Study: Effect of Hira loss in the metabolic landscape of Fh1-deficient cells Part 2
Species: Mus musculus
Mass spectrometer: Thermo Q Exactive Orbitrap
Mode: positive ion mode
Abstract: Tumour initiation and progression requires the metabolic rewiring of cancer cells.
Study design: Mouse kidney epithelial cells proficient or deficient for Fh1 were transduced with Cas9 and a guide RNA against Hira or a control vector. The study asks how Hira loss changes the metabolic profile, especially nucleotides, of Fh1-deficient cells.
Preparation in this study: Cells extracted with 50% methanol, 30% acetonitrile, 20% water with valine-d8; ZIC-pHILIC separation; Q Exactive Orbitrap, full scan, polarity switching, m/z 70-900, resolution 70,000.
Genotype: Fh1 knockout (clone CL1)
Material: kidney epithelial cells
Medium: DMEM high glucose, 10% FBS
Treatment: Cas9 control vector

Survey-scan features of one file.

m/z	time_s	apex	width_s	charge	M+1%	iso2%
193.134	766	1.6e5	150	-	-	-
502.986	766	1.5e5	14	-	-	-
305.159	766	1.4e5	188	-	-	-
397.165	766	1.1e5	10	-	-	-
831.196	767	6.7e5	28	-	-	-
212.078	767	2.3e5	20	-	-	-
212.177	767	1.4e5	6	-	-	-
142.086	767	1.4e5	43	-	-	-
500.023	767	1.2e5	9	-	-	-
115.075	767	1.1e5	341	-	-	-
589.044	768	7.4e5	14	1	18	-
830.779	768	3.3e5	13	-	-	-
224.128	768	1.3e5	304	-	-	-
401.247	768	1.3e5	48	-	-	-
611.026	768	1.3e5	13	-	-	-
186.016	770	4.1e5	9	-	-	-
148.060	770	4.1e5	5	-	-	-
288.253	770	4.0e5	183	-	-	-
619.822	770	2.4e5	11	-	-	-
171.076	770	1.8e5	43	-	-	-
116.107	770	1.2e5	24	-	-	-
134.045	771	4.0e5	9	-	-	-
426.991	771	1.1e5	6	-	-	-
364.065	772	3.9e5	13	-	-	-
427.095	772	3.7e5	10	-	-	-
177.050	772	3.5e5	9	-	-	-
856.701	772	1.1e5	11	-	-	-
725.925	774	3.2e5	25	-	-	-
654.185	774	2.2e5	10	-	-	-
212.109	775	4.0e5	40	-	-	-
525.029	775	3.9e5	20	-	-	-
206.152	775	3.4e5	13	-	-	-
212.065	775	3.3e5	9	-	-	-
212.128	775	2.7e5	20	-	-	-
303.047	775	2.3e5	15	-	-	-
719.090	775	2.1e5	24	-	-	-
196.080	776	2.6e5	54	-	-	-
257.149	776	2.6e5	326	-	-	-
767.413	776	1.5e5	16	-	-	-
301.169	776	1.2e5	15	-	-	-
176.037	777	7.4e5	9	-	-	-
570.998	777	6.6e5	15	1	32	-
213.094	777	6.4e5	77	-	-	-
228.123	777	2.2e5	111	-	-	-
767.490	777	1.4e5	19	-	-	-
139.050	777	1.2e5	349	-	-	-
98.984	779	9.1e5	19	-	-	-
529.970	779	4.7e5	10	1	35	25
274.014	779	4.2e5	12	-	-	-
605.979	779	3.3e5	20	-	-	-
767.182	779	3.0e5	28	-	-	-
627.947	779	2.6e5	23	-	-	-
767.334	779	2.2e5	36	-	-	-
86.096	779	1.3e5	24	-	-	-
394.189	779	1.3e5	105	-	-	-
243.026	780	7.1e5	9	-	-	-
127.039	780	6.6e5	9	-	-	-
278.063	780	5.4e5	9	-	-	-
768.032	780	4.7e5	10	-	-	-
212.179	780	2.7e5	25	-	-	-
767.257	780	2.6e5	15	-	-	-
131.107	780	2.3e5	403	-	-	-
212.013	780	2.0e5	21	-	-	-
790.013	780	1.7e5	14	-	-	-
329.159	780	1.5e5	303	-	-	-
659.978	780	1.3e5	6	-	-	-
225.016	781	7.2e5	9	-	-	-
261.037	781	7.1e5	9	-	-	-
283.019	781	5.2e5	11	-	-	-
207.005	781	2.6e5	9	-	-	-
688.972	781	2.0e5	4	-	-	-
374.106	781	1.7e5	10	-	-	-
521.066	781	1.7e5	6	-	-	-
347.149	781	1.6e5	18	-	-	-
744.082	782	8.2e5	10	1	24	-
442.147	782	3.4e5	9	-	-	-
347.170	782	3.2e5	319	-	-	-
372.545	782	3.1e5	9	-	-	-
212.112	782	3.0e5	29	-	-	-
831.445	782	2.8e5	12	-	-	-
277.103	782	2.5e5	9	-	-	-
212.072	782	2.0e5	15	-	-	-
247.094	784	9.5e5	29	1	11	-
831.530	784	2.1e5	19	-	-	-
335.090	785	2.0e5	5	-	-	-
175.144	786	5.7e5	10	-	-	-
741.903	786	1.4e5	10	-	-	-
195.088	787	3.8e5	233	-	-	-
305.098	787	1.5e5	8	-	-	-
857.269	787	1.3e5	18	-	-	-
320.243	787	1.2e5	11	-	-	-
529.987	789	1.1e6	26	1	13	-
360.140	789	1.1e5	6	-	-	-
741.071	790	1.1e5	10	-	-	-
747.908	791	1.4e5	13	-	-	-
706.798	791	1.3e5	9	-	-	-
645.130	791	1.1e5	8	-	-	-
404.025	794	6.1e5	16	-	-	-
262.907	794	1.3e5	9	-	-	-
831.446	795	2.4e5	25	-	-	-
340.081	795	2.0e5	8	-	-	-
767.412	795	1.8e5	22	-	-	-
426.007	795	1.2e5	19	-	-	-
659.592	796	1.5e5	16	-	-	-
98.984	797	6.8e5	8	-	-	-
745.033	799	3.2e5	9	-	-	-
282.002	799	2.2e5	8	-	-	-
715.228	799	1.7e5	16	-	-	-
379.979	799	1.4e5	8	-	-	-
220.027	799	1.3e5	8	-	-	-
714.392	800	4.8e5	11	-	-	-
449.126	800	4.6e5	8	-	-	-
375.223	800	4.3e5	9	-	-	-
221.011	800	4.1e5	8	-	-	-
202.017	800	3.0e5	8	-	-	-
212.112	800	1.2e5	15	-	-	-
188.115	801	6.4e5	9	-	-	-
212.066	801	2.3e5	25	-	-	-
192.033	801	1.8e5	8	-	-	-
767.103	801	1.8e5	14	-	-	-
98.984	802	6.8e5	6	-	-	-
635.141	802	5.3e5	9	1	28	-
780.065	802	2.0e5	9	-	-	-
746.098	804	7.6e5	9	1	24	-
444.031	804	3.4e5	9	-	-	-
164.128	804	1.9e5	16	-	-	-
277.103	805	6.1e5	8	-	-	-
779.335	805	4.7e5	37	-	-	-
779.882	805	4.6e5	34	-	-	-
590.089	805	3.3e5	9	-	-	-
612.837	805	2.4e5	6	-	-	-
259.092	805	1.2e5	5	-	-	-
779.973	806	3.0e5	24	-	-	-
857.168	806	1.7e5	23	2	120	-
556.137	806	1.7e5	9	-	-	-
212.125	806	1.6e5	13	-	-	-
188.176	806	1.4e5	35	-	-	-
262.907	806	1.3e5	6	-	-	-
300.201	806	1.1e5	56	-	-	-
857.868	809	1.3e5	16	-	-	-
709.886	809	1.1e5	11	-	-	-
330.073	810	2.3e5	64	-	-	-
474.175	810	1.1e5	6	-	-	-
245.077	811	5.7e5	8	-	-	-
285.069	811	4.0e5	8	-	-	-
364.203	811	2.2e5	11	2	32	-
713.305	811	1.4e5	11	-	-	-
659.902	813	3.5e5	8	-	-	-
168.990	813	2.2e5	8	-	-	-
271.054	813	2.0e5	8	-	-	-
831.530	813	1.8e5	10	-	-	-
190.972	813	1.7e5	8	-	-	-
780.154	813	1.5e5	20	-	-	-
187.000	813	1.3e5	23	-	-	-
212.073	813	1.2e5	34	-	-	-
249.071	814	7.8e5	8	-	-	-
857.370	814	3.3e5	9	-	-	-
857.269	814	2.8e5	10	-	-	-
714.308	814	2.0e5	28	-	-	-
262.888	814	1.5e5	8	-	-	-
183.965	814	1.1e5	8	-	-	-
715.144	815	3.2e5	11	-	-	-
660.056	815	1.7e5	30	-	-	-
212.059	815	1.2e5	23	-	-	-
98.984	816	7.0e5	13	-	-	-
659.824	816	4.6e5	14	-	-	-
142.939	816	2.9e5	10	-	-	-
709.790	816	1.1e5	11	-	-	-
612.623	818	1.3e5	10	-	-	-
612.695	819	1.7e5	18	-	-	-
714.893	820	1.2e6	33	-	-	-
779.518	820	9.6e5	37	-	-	-
714.475	820	9.4e5	39	2	77	-
779.791	820	7.3e5	21	-	-	-
659.670	820	4.8e5	16	-	-	-
214.647	820	2.4e5	13	-	-	-
857.470	820	2.3e5	26	-	-	-
612.910	820	1.6e5	13	-	-	-
403.232	821	1.0e6	321	-	-	-
713.557	821	1.3e5	19	-	-	-
295.059	823	5.5e5	9	-	-	-
212.062	823	2.1e5	82	-	-	-
212.177	823	1.2e5	5	-	-	-
779.700	825	7.7e5	42	-	-	-
715.060	825	5.1e5	48	-	-	-
714.392	825	4.2e5	25	-	-	-
528.940	825	2.5e5	20	-	-	-
659.593	825	1.8e5	23	-	-	-
711.055	825	1.3e5	8	-	-	-
779.609	826	9.1e5	33	-	-	-
779.427	826	9.0e5	42	-	-	-
185.128	826	3.7e5	16	-	-	-
659.979	826	2.9e5	9	-	-	-
767.258	826	1.9e5	5	-	-	-
547.971	826	1.6e5	18	-	-	-
310.008	826	1.5e5	8	-	-	-
369.249	828	1.1e6	14	1	19	-
444.031	828	8.8e5	18	1	12	-
506.958	828	7.2e5	23	1	10	-
400.244	828	5.2e5	317	-	-	-
